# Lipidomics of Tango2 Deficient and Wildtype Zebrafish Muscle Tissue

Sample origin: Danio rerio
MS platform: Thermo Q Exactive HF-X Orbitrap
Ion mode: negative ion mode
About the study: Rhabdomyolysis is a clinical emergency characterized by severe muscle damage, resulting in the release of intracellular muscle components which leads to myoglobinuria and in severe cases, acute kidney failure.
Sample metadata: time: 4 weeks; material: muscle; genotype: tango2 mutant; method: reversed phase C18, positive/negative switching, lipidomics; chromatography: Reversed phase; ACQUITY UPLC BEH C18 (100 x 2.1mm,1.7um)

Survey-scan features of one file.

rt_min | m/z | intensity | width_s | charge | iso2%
1.98 | 367.0350 | 2.3e5 | 69 | - | -
1.98 | 381.2320 | 2.2e5 | 14 | - | -
2.00 | 640.1336 | 3.1e5 | 14 | - | -
2.00 | 861.6232 | 2.7e5 | 13 | - | -
2.02 | 586.3171 | 6.8e5 | 10 | - | -
2.02 | 864.5441 | 3.8e5 | 13 | - | -
2.02 | 673.3599 | 3.4e5 | 17 | - | -
2.02 | 1566.9741 | 2.8e5 | 27 | - | -
2.02 | 604.1561 | 2.7e5 | 19 | - | -
2.05 | 235.9262 | 3.7e5 | 122 | - | -
2.05 | 348.2218 | 3.5e5 | 17 | - | -
2.05 | 355.2860 | 2.8e5 | 26 | - | -
2.05 | 365.0031 | 1.8e5 | 9 | - | -
2.07 | 502.2952 | 7.2e5 | 17 | - | -
2.07 | 313.1749 | 5.0e5 | 29 | - | -
2.07 | 353.2701 | 3.8e5 | 50 | - | -
2.07 | 431.0123 | 2.8e5 | 22 | - | -
2.07 | 851.1067 | 2.4e5 | 12 | - | -
2.07 | 341.0036 | 1.8e5 | 7 | - | -
2.10 | 460.1557 | 3.5e5 | 50 | - | -
2.10 | 269.2126 | 3.4e5 | 59 | - | -
2.10 | 498.2639 | 3.3e5 | 14 | - | -
2.10 | 220.8454 | 2.3e5 | 17 | - | -
2.12 | 301.6747 | 4.2e5 | 26 | - | -
2.12 | 249.9783 | 2.1e5 | 40 | - | -
2.12 | 558.0394 | 1.6e5 | 10 | - | -
2.15 | 297.2439 | 6.8e5 | 24 | - | -
2.15 | 223.8394 | 4.5e5 | 87 | - | -
2.15 | 432.1240 | 2.7e5 | 14 | - | -
2.15 | 619.2901 | 1.9e5 | 9 | - | -
2.17 | 863.6001 | 4.2e5 | 66 | - | -
2.17 | 861.6110 | 2.9e5 | 9 | - | -
2.17 | 474.2636 | 2.8e5 | 14 | - | -
2.17 | 393.1724 | 2.4e5 | 37 | - | -
2.17 | 337.2756 | 2.3e5 | 7 | - | -
2.19 | 579.0537 | 6.0e5 | 47 | - | -
2.19 | 461.0032 | 2.8e5 | 17 | - | -
2.22 | 481.0095 | 3.0e5 | 13 | - | -
2.24 | 249.1498 | 4.0e5 | 20 | - | -
2.24 | 341.0034 | 2.3e5 | 16 | - | -
2.26 | 206.9727 | 6.1e5 | 93 | - | -
2.26 | 332.9977 | 2.0e5 | 16 | - | -
2.29 | 245.0798 | 2.7e5 | 22 | - | -
2.29 | 320.9969 | 1.8e5 | 14 | - | -
2.31 | 441.2533 | 5.2e5 | 16 | - | -
2.31 | 218.9080 | 5.1e5 | 13 | - | -
2.31 | 217.8656 | 3.4e5 | 93 | - | -
2.31 | 862.5252 | 3.1e5 | 13 | - | -
2.31 | 588.3329 | 2.2e5 | 13 | - | -
2.31 | 221.1547 | 2.1e5 | 11 | - | -
2.31 | 796.0865 | 2.1e5 | 17 | - | -
2.34 | 489.2786 | 5.0e5 | 11 | - | -
2.34 | 327.2544 | 4.1e5 | 23 | - | -
2.34 | 436.0277 | 3.1e5 | 68 | - | -
2.36 | 367.2859 | 3.9e5 | 22 | - | -
2.39 | 299.8663 | 3.0e5 | 48 | - | -
2.39 | 387.0248 | 2.5e5 | 122 | - | -
2.39 | 910.1458 | 2.2e5 | 10 | - | -
2.41 | 311.2597 | 2.7e5 | 17 | - | -
2.41 | 256.9553 | 2.4e5 | 63 | - | -
2.43 | 218.9183 | 6.8e5 | 19 | - | -
2.43 | 612.0396 | 1.8e5 | 9 | - | -
2.43 | 365.0031 | 1.7e5 | 12 | - | -
2.45 | 265.8510 | 2.6e5 | 20 | - | -
2.45 | 228.9693 | 2.1e5 | 14 | - | -
2.45 | 878.0805 | 2.0e5 | 14 | - | -
2.48 | 215.8685 | 5.2e5 | 84 | - | -
2.48 | 425.3281 | 2.3e5 | 14 | - | -
2.50 | 218.9086 | 5.8e5 | 26 | - | -
2.50 | 861.6018 | 3.5e5 | 50 | - | -
2.50 | 301.6895 | 3.4e5 | 17 | - | -
2.53 | 440.9966 | 2.6e5 | 14 | - | -
2.53 | 481.0098 | 2.6e5 | 10 | - | -
2.55 | 279.2331 | 3.2e5 | 16 | - | -
2.55 | 552.2753 | 3.1e5 | 19 | - | -
2.58 | 353.2158 | 4.0e5 | 37 | - | -
2.58 | 226.9713 | 1.6e5 | 13 | - | -
2.60 | 500.2795 | 3.0e5 | 22 | - | -
2.62 | 624.1374 | 4.1e5 | 23 | - | -
2.62 | 332.9973 | 3.1e5 | 13 | - | -
2.62 | 434.0267 | 2.6e5 | 33 | - | -
2.65 | 248.9959 | 1.6e5 | 9 | - | -
2.67 | 476.2793 | 3.5e5 | 16 | - | -
2.67 | 209.8338 | 2.2e5 | 47 | - | -
2.67 | 245.0796 | 2.2e5 | 12 | - | -
2.67 | 218.9030 | 1.8e5 | 22 | - | -
2.67 | 432.1238 | 1.8e5 | 13 | - | -
2.70 | 501.0158 | 1.9e5 | 10 | - | -
2.72 | 837.0941 | 3.1e5 | 12 | - | -
2.72 | 217.8501 | 2.2e5 | 21 | - | -
2.74 | 794.0758 | 3.2e5 | 106 | - | -
2.74 | 301.6738 | 2.9e5 | 19 | - | -
2.74 | 540.0380 | 2.5e5 | 13 | - | -
2.74 | 491.0489 | 2.4e5 | 9 | - | -
2.74 | 201.8348 | 2.1e5 | 44 | - | -
2.77 | 864.5237 | 3.7e5 | 56 | - | -
2.77 | 1075.0782 | 3.3e5 | 96 | - | -
2.77 | 299.2595 | 3.2e5 | 30 | - | -
2.77 | 521.0219 | 3.0e5 | 91 | - | -
2.77 | 332.1134 | 2.6e5 | 21 | - | -
